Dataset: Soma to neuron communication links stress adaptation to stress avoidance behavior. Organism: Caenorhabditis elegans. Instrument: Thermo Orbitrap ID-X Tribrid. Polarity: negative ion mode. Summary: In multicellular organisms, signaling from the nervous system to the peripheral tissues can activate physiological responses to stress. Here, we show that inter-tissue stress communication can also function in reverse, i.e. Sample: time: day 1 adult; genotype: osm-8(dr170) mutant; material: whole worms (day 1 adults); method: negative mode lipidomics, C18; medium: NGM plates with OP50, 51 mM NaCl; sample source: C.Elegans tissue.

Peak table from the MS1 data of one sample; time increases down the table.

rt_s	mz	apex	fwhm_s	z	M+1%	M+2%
748	417.1763	1.0e5	465	-	-	-
748	281.1758	5.1e4	67	-	-	-
748	925.6483	4.9e4	6	-	-	-
748	425.2905	4.9e4	56	-	-	-
748	402.2211	4.6e4	41	-	-	-
748	453.3582	4.0e4	26	-	-	-
748	451.2544	3.6e4	20	-	-	-
749	767.6030	5.1e4	6	-	-	-
749	433.1712	4.1e4	33	-	-	-
751	790.5380	1.8e5	9	1	52	-
751	894.6218	6.2e4	11	-	-	-
751	547.2389	3.8e4	24	-	-	-
752	313.0783	1.6e5	11	-	-	-
752	297.0470	5.6e4	8	-	-	-
754	808.5489	1.1e5	8	1	50	-
754	928.5287	9.6e4	9	-	-	-
754	843.5939	5.7e4	11	-	-	-
754	561.2549	4.9e4	32	-	-	-
754	467.3737	4.5e4	87	-	-	-
754	469.2438	4.4e4	32	-	-	-
754	389.2541	4.0e4	20	-	-	-
754	723.5198	3.6e4	6	-	-	-
755	443.2471	1.9e5	12	-	-	-
755	767.5312	1.3e5	8	-	-	-
755	337.2360	5.6e4	69	-	-	-
755	321.1917	5.0e4	143	-	-	-
755	455.3010	4.1e4	49	-	-	-
755	415.3062	3.8e4	27	-	-	-
755	309.1342	3.8e4	78	-	-	-
757	708.5450	7.6e4	6	-	-	-
757	792.5762	5.3e4	8	-	-	-
757	357.2644	4.2e4	21	-	-	-
757	425.2176	4.0e4	20	-	-	-
757	381.1914	3.5e4	26	-	-	-
757	469.3166	3.4e4	14	-	-	-
757	607.2969	3.4e4	17	-	-	-
758	820.6163	9.5e4	6	-	-	-
758	791.5548	5.8e4	6	-	-	-
758	864.6111	5.4e4	6	-	-	-
758	899.6427	4.1e4	6	-	-	-
